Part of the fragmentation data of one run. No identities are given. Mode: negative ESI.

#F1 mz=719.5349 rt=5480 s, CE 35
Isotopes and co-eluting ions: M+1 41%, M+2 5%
strong (>30%): 661.616 660.635
medium (5-30%): 659.705

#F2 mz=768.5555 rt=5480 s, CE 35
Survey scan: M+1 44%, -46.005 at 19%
strong (>30%): 306.271 305.275 283.265
medium (5-30%): 481.442 480.424 284.231
weak (<5%): 701.734

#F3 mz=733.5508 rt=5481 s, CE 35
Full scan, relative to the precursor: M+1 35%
strong (>30%): 673.570
weak (<5%): 645.514

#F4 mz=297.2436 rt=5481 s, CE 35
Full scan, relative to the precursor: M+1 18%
strong (>30%): 279.322 185.149 169.157
medium (5-30%): 253.215 182.994 171.134
weak (<5%): 141.119

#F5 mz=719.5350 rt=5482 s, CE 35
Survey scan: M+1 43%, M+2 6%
strong (>30%): 659.597

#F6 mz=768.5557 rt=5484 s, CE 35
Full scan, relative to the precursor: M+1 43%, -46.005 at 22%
strong (>30%): 305.267 283.328
medium (5-30%): 481.420 480.361 307.331 306.321
weak (<5%): 281.219

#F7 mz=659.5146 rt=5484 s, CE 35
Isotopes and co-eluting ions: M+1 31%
strong (>30%): 641.587 588.584 570.687 449.500 421.374
medium (5-30%): 643.665 642.646 623.817 615.266 613.046 607.732 591.961 589.716 573.347 555.492 405.166 277.319
weak (<5%): 620.742 549.082 495.539 483.475 431.754 342.231 327.286

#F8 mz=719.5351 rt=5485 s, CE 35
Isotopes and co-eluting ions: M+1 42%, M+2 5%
strong (>30%): 659.588

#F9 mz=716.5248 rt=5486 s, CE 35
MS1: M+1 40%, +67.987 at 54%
strong (>30%): 283.282 281.321 255.281 253.291
medium (5-30%): 480.323 452.249
weak (<5%): 478.439

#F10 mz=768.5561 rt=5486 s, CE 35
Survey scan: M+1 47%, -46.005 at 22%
strong (>30%): 306.340 305.275 283.272
medium (5-30%): 481.329 480.340 307.343 284.332

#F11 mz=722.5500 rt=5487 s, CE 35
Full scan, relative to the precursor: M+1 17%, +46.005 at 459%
strong (>30%): 662.603 661.663
medium (5-30%): 660.627

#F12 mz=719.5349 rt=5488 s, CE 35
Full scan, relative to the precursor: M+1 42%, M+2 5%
strong (>30%): 659.577

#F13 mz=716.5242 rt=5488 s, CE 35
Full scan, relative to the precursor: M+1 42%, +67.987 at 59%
strong (>30%): 283.266 281.313 255.323 253.210
medium (5-30%): 480.375 478.352 452.264
weak (<5%): 462.383 450.319

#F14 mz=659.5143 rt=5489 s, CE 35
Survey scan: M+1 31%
strong (>30%): 588.569 570.503 421.453
medium (5-30%): 643.138 640.858 623.492 615.284 571.686 468.799 449.421 403.431 331.257
weak (<5%): 641.543 626.509 613.647 601.244 579.490 488.943 441.306 350.255 339.103 297.286

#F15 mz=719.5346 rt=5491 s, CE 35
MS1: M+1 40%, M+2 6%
strong (>30%): 659.595

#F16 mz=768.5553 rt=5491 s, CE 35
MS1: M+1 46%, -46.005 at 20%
strong (>30%): 305.366 283.319
medium (5-30%): 480.347
weak (<5%): 700.477 281.270

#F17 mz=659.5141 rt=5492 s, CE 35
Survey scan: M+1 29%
strong (>30%): 588.611 570.408 421.418
medium (5-30%): 641.179 591.395 435.421 403.375 387.162
weak (<5%): 647.813 639.478 624.396 441.343 350.094 269.322

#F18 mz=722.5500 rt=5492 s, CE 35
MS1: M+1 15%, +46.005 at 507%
strong (>30%): 662.609 661.647
medium (5-30%): 661.003

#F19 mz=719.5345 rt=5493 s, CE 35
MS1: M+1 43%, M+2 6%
strong (>30%): 659.604

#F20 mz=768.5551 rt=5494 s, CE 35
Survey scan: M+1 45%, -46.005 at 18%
strong (>30%): 305.328 283.294
medium (5-30%): 480.413 307.377

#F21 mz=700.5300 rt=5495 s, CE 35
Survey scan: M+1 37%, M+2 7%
strong (>30%): 281.276
medium (5-30%): 436.444 418.341 279.260
weak (<5%): 654.555

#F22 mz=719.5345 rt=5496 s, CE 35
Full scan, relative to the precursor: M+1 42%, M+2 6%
strong (>30%): 659.589

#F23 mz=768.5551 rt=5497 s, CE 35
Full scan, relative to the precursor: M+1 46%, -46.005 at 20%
strong (>30%): 480.365 283.297
medium (5-30%): 700.580 307.233 281.280
weak (<5%): 478.554

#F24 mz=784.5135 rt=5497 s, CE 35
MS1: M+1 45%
strong (>30%): 697.370
medium (5-30%): 454.235 419.338 417.293 415.341
weak (<5%): 435.323

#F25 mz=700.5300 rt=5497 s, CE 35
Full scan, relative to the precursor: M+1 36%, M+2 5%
strong (>30%): 281.254
medium (5-30%): 436.353
weak (<5%): 418.391 279.254

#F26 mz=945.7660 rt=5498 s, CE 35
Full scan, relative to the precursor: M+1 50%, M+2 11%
strong (>30%): 659.614

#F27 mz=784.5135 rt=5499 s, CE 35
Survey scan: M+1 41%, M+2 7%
strong (>30%): 697.423
medium (5-30%): 454.323 419.304 417.348
weak (<5%): 748.492 716.444 435.402 415.322 279.281

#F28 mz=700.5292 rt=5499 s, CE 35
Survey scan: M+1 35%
strong (>30%): 281.293
medium (5-30%): 654.415 436.363 418.389 279.204

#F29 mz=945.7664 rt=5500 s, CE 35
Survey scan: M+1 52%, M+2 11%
strong (>30%): 659.651

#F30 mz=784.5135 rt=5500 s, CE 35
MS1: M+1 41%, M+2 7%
strong (>30%): 698.454 697.488
medium (5-30%): 455.225 454.167 418.311 417.236 281.332
weak (<5%): 419.334 415.239 413.154

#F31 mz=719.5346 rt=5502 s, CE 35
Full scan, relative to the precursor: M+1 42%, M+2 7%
strong (>30%): 660.639
medium (5-30%): 661.574 659.760

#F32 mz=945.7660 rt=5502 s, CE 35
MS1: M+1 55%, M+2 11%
strong (>30%): 659.576

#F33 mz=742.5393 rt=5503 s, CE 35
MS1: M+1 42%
strong (>30%): 281.327
medium (5-30%): 479.395 478.360 283.319 282.294 279.253
weak (<5%): 280.267

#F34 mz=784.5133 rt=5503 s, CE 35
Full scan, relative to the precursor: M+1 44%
strong (>30%): 698.455 697.417
medium (5-30%): 454.238 417.254
weak (<5%): 455.366 419.391 418.272 415.394

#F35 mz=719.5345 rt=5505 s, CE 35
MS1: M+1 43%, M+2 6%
strong (>30%): 660.550
medium (5-30%): 661.590

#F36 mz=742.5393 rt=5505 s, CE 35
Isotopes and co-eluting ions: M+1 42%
strong (>30%): 282.349 281.300
medium (5-30%): 478.373 280.214 279.250
weak (<5%): 480.528 283.342

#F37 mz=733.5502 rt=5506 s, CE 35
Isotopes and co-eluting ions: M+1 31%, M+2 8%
strong (>30%): 673.563
weak (<5%): 645.384

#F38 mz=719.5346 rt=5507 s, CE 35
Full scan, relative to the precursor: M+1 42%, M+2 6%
strong (>30%): 660.537
medium (5-30%): 661.600

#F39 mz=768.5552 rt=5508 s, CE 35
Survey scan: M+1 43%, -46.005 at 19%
strong (>30%): 305.285 283.299
medium (5-30%): 480.390 307.268 306.304
weak (<5%): 481.533

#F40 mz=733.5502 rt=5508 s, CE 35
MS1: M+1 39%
strong (>30%): 673.592
medium (5-30%): 645.441

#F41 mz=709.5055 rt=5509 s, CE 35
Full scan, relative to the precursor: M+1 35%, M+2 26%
strong (>30%): 659.609

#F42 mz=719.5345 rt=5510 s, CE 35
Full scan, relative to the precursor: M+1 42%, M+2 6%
strong (>30%): 659.613

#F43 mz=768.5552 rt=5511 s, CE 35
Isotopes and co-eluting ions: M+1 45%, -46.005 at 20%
strong (>30%): 306.347 305.286 283.308
medium (5-30%): 481.453 480.350 307.365 284.269
weak (<5%): 281.312

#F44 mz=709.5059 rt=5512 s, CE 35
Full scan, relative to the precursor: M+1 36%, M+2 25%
strong (>30%): 659.630

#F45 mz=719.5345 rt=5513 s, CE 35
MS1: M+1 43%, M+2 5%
strong (>30%): 659.591

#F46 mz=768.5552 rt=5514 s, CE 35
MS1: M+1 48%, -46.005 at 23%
strong (>30%): 305.287 283.292
medium (5-30%): 481.363 480.365 307.244 306.330 284.305

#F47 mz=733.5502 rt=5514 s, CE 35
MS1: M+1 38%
strong (>30%): 673.602
medium (5-30%): 672.586
weak (<5%): 645.326

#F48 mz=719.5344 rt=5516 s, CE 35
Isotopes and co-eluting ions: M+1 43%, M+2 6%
strong (>30%): 659.583

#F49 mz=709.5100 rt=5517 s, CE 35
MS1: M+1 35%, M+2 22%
strong (>30%): 659.584

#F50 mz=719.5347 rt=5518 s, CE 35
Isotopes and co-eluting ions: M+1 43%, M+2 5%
strong (>30%): 659.587

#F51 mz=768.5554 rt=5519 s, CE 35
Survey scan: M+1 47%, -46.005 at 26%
strong (>30%): 305.277 283.334
medium (5-30%): 700.434 480.387 307.329

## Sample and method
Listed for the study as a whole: food metagenome, blank sample
Acquired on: LTQ-FT (Thermo Fisher Scientific)
Run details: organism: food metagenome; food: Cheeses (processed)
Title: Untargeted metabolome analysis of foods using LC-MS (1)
